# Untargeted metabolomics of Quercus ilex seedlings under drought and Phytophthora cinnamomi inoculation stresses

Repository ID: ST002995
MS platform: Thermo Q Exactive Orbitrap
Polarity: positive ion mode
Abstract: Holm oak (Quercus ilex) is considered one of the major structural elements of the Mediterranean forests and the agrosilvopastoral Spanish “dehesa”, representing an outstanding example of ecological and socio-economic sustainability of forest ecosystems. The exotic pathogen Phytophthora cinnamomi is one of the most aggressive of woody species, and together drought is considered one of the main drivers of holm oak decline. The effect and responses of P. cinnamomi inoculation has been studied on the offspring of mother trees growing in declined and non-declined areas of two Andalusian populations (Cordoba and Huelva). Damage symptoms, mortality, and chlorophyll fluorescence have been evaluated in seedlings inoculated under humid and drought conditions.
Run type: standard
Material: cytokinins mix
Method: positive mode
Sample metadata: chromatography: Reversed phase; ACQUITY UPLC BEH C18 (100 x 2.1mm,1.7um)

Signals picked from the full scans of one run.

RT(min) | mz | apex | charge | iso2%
12.39 | 89.9608 | 4.1e5 | - | -
12.39 | 284.9865 | 3.3e5 | - | -
12.41 | 160.0453 | 1.3e6 | - | -
12.41 | 486.8664 | 8.8e5 | - | -
12.41 | 269.2083 | 3.5e5 | - | -
12.43 | 159.0153 | 8.9e5 | - | -
12.43 | 193.0083 | 4.0e5 | - | -
12.43 | 129.0030 | 3.9e5 | - | -
12.43 | 253.1771 | 3.3e5 | - | -
12.44 | 554.8537 | 7.6e5 | - | -
12.44 | 201.0730 | 5.7e5 | - | -
12.44 | 127.0476 | 4.4e5 | - | -
12.45 | 133.0300 | 7.2e5 | - | -
12.45 | 121.0526 | 6.1e5 | - | -
12.45 | 136.0731 | 5.4e5 | - | -
12.45 | 259.0936 | 5.3e5 | - | -
12.45 | 223.0937 | 5.2e5 | - | -
12.45 | 114.0398 | 4.4e5 | - | -
12.45 | 210.0065 | 4.1e5 | - | -
12.46 | 225.1457 | 5.8e5 | - | -
12.46 | 116.9922 | 5.8e5 | - | -
12.46 | 201.1221 | 5.4e5 | - | -
12.46 | 153.0520 | 5.2e5 | - | -
12.46 | 292.9239 | 4.5e5 | - | -
12.46 | 318.1179 | 4.1e5 | - | -
12.46 | 278.8927 | 4.1e5 | - | -
12.48 | 183.0624 | 6.7e5 | - | -
12.48 | 227.0885 | 4.7e5 | - | -
12.48 | 87.0827 | 4.5e5 | - | -
12.48 | 133.0411 | 4.0e5 | - | -
12.48 | 346.8590 | 4.0e5 | - | -
12.49 | 211.1301 | 1.3e6 | - | -
12.49 | 139.9877 | 3.9e5 | - | -
12.49 | 139.0543 | 3.7e5 | - | -
12.50 | 211.0936 | 7.5e5 | - | -
12.50 | 302.9362 | 3.8e5 | - | -
12.51 | 589.4790 | 7.5e5 | - | -
12.51 | 167.0645 | 5.6e5 | - | -
12.51 | 322.8865 | 4.7e5 | - | -
12.53 | 164.0011 | 3.9e5 | - | -
12.53 | 634.8752 | 3.5e5 | - | -
12.54 | 133.0293 | 9.3e5 | - | -
12.54 | 269.1355 | 4.8e5 | - | -
12.54 | 403.1905 | 4.6e5 | - | -
12.54 | 139.9629 | 4.6e5 | - | -
12.55 | 118.1223 | 8.0e5 | - | -
12.55 | 327.1773 | 6.9e5 | - | -
12.55 | 83.0101 | 6.9e5 | - | -
12.55 | 331.2085 | 6.2e5 | - | -
12.55 | 89.1152 | 4.4e5 | - | -
12.57 | 201.1018 | 9.7e5 | - | -
12.57 | 80.9477 | 8.9e5 | - | -
12.57 | 249.1093 | 7.6e5 | - | -
12.57 | 217.0319 | 6.6e5 | - | -
12.57 | 253.1406 | 6.1e5 | - | -
12.58 | 504.8664 | 6.5e5 | - | -
12.58 | 492.8326 | 5.2e5 | - | -
12.58 | 353.2658 | 4.0e5 | - | -
12.58 | 346.9098 | 3.8e5 | - | -
12.58 | 187.0573 | 3.6e5 | - | -
12.60 | 133.0394 | 9.3e5 | - | -
12.60 | 139.0634 | 6.8e5 | - | -
12.60 | 171.0624 | 5.2e5 | - | -
12.60 | 229.1407 | 5.0e5 | - | -
12.60 | 124.9373 | 5.0e5 | - | -
12.60 | 220.9667 | 4.5e5 | - | -
12.60 | 316.2115 | 3.9e5 | - | -
12.62 | 258.9265 | 7.7e5 | - | -
12.62 | 239.1250 | 7.5e5 | - | -
12.62 | 254.8990 | 5.5e5 | - | -
12.62 | 200.9735 | 4.6e5 | - | -
12.63 | 184.1693 | 1.0e6 | - | -
12.63 | 123.0801 | 7.1e5 | - | -
12.63 | 349.1827 | 4.6e5 | - | -
12.63 | 102.0115 | 3.3e5 | - | -
12.64 | 599.5138 | 1.3e6 | - | -
12.64 | 199.0936 | 7.7e5 | - | -
12.64 | 230.9658 | 5.1e5 | - | -
12.64 | 267.1563 | 3.8e5 | - | -
12.64 | 221.0692 | 3.5e5 | - | -
12.65 | 615.4288 | 1.2e6 | - | -
12.65 | 590.5496 | 1.1e6 | - | -
12.65 | 90.0912 | 4.8e5 | - | -
12.67 | 261.1305 | 1.1e6 | - | -
12.67 | 436.8789 | 9.0e5 | - | -
12.67 | 106.0403 | 8.0e5 | - | -
12.67 | 138.0665 | 5.8e5 | - | -
12.67 | 166.9880 | 4.6e5 | - | -
12.67 | 231.9636 | 4.4e5 | - | -
12.67 | 311.2554 | 4.1e5 | - | -
12.67 | 170.9931 | 3.9e5 | - | -
12.68 | 430.8620 | 1.0e6 | - | -
12.68 | 233.1467 | 6.3e5 | - | -
12.68 | 241.1770 | 3.9e5 | - | -
12.68 | 91.9798 | 3.4e5 | - | -
12.69 | 253.9455 | 1.2e6 | - | -
12.69 | 186.1178 | 8.0e5 | - | -
12.69 | 170.9573 | 6.2e5 | - | -
12.69 | 239.0884 | 4.9e5 | - | -
12.69 | 334.8757 | 4.3e5 | - | -
12.69 | 201.0964 | 4.0e5 | - | -
12.71 | 193.0554 | 1.1e6 | - | -
12.71 | 166.0640 | 1.0e6 | - | -
12.71 | 152.0457 | 7.8e5 | - | -
12.71 | 185.0780 | 7.0e5 | - | -
12.71 | 164.1278 | 5.3e5 | - | -
12.71 | 278.8929 | 3.7e5 | - | -
12.72 | 213.1092 | 1.0e6 | - | -
12.72 | 213.1457 | 5.8e5 | - | -
12.72 | 120.0195 | 5.5e5 | - | -
12.72 | 255.1198 | 5.1e5 | - | -
12.72 | 193.1309 | 3.8e5 | - | -
12.72 | 340.9314 | 3.6e5 | - | -
12.73 | 123.0914 | 1.2e6 | - | -
12.73 | 245.0629 | 1.0e6 | - | -
12.73 | 72.0806 | 4.0e5 | - | -
12.73 | 152.0820 | 3.3e5 | - | -
12.74 | 149.0200 | 8.6e5 | - | -
12.74 | 247.1022 | 8.6e5 | - | -
12.74 | 201.1221 | 5.9e5 | - | -
12.74 | 127.0726 | 5.1e5 | - | -
12.74 | 150.1275 | 4.5e5 | - | -
12.74 | 231.0111 | 4.0e5 | - | -
12.76 | 177.9921 | 5.1e5 | - | -
12.76 | 174.0815 | 4.1e5 | - | -
12.76 | 316.2117 | 4.0e5 | - | -
12.76 | 185.9583 | 3.8e5 | - | -
12.77 | 153.0428 | 1.3e6 | - | -
12.77 | 362.8746 | 1.3e6 | - | -
12.77 | 162.0298 | 6.0e5 | - | -
12.77 | 312.8883 | 5.9e5 | - | -
12.77 | 244.9007 | 5.6e5 | - | -
12.77 | 161.0562 | 4.8e5 | - | -
12.77 | 187.0441 | 4.6e5 | - | -
12.77 | 102.0114 | 4.4e5 | - | -
12.78 | 103.1308 | 9.1e5 | - | -
12.78 | 120.0559 | 7.1e5 | - | -
12.78 | 217.0466 | 6.2e5 | - | -
12.78 | 187.0936 | 6.1e5 | - | -
12.79 | 226.9000 | 1.4e6 | - | -
12.79 | 201.1193 | 1.2e6 | - | -
12.79 | 147.0501 | 1.1e6 | - | -
12.79 | 225.1092 | 8.0e5 | - | -
12.79 | 356.8575 | 6.3e5 | - | -
12.80 | 204.9567 | 1.2e6 | - | -
12.80 | 233.0867 | 6.3e5 | - | -
12.80 | 184.9293 | 5.4e5 | - | -
12.80 | 353.2657 | 4.8e5 | - | -
12.80 | 136.9693 | 4.6e5 | - | -
12.80 | 104.1068 | 3.7e5 | - | -
12.82 | 368.8916 | 9.9e5 | - | -
12.82 | 272.9440 | 8.4e5 | - | -
12.82 | 109.0759 | 5.4e5 | - | -
12.82 | 269.1356 | 4.2e5 | - | -
12.82 | 253.1771 | 3.8e5 | - | -
12.83 | 113.0706 | 5.8e5 | - | -
12.83 | 143.0381 | 5.7e5 | - | -
12.83 | 217.0681 | 5.0e5 | - | -
12.83 | 197.1145 | 5.0e5 | - | -
12.83 | 180.0334 | 3.9e5 | - | -
12.84 | 185.0057 | 1.5e6 | - | -
12.84 | 262.9067 | 1.4e6 | - | -
12.84 | 278.9226 | 1.3e6 | - | -
12.84 | 284.8886 | 7.3e5 | - | -
12.84 | 374.8581 | 4.4e5 | - | -
12.84 | 285.1670 | 3.6e5 | - | -
12.86 | 184.1022 | 6.4e5 | - | -
12.86 | 153.0520 | 5.2e5 | - | -
12.86 | 221.9377 | 5.1e5 | - | -
12.86 | 331.1583 | 4.8e5 | - | -
12.86 | 179.0397 | 4.3e5 | - | -
12.86 | 230.9658 | 4.2e5 | - | -
12.86 | 87.0289 | 4.1e5 | - | -
12.87 | 340.8929 | 1.2e6 | - | -
12.87 | 885.7871 | 9.4e5 | 1 | -
12.87 | 346.8589 | 6.1e5 | - | -
12.88 | 107.0370 | 8.8e5 | - | -
12.88 | 198.9849 | 6.0e5 | - | -
12.88 | 239.0885 | 5.3e5 | - | -
12.88 | 222.9289 | 4.5e5 | - | -
12.88 | 159.9673 | 4.4e5 | - | -
12.88 | 408.8802 | 4.2e5 | - | -
12.89 | 498.8496 | 6.3e5 | - | -
12.89 | 87.0830 | 4.9e5 | - | -
12.89 | 346.9098 | 4.9e5 | - | -
12.89 | 113.0958 | 3.9e5 | - | -
12.91 | 322.8866 | 4.5e5 | - | -
12.92 | 155.1039 | 1.0e6 | - | -
12.92 | 324.8772 | 7.1e5 | - | -
12.92 | 157.0467 | 6.3e5 | - | -
12.92 | 424.8450 | 5.4e5 | - | -
12.92 | 705.5812 | 4.9e5 | - | -
12.92 | 241.0288 | 4.2e5 | - | -
12.93 | 240.9249 | 6.7e5 | - | -
12.94 | 110.0085 | 1.4e6 | - | -
12.94 | 199.9376 | 1.3e6 | - | -
12.94 | 201.0997 | 1.1e6 | - | -
12.94 | 169.0467 | 6.9e5 | - | -
12.94 | 173.0208 | 5.7e5 | - | -
12.94 | 361.3652 | 4.2e5 | - | -
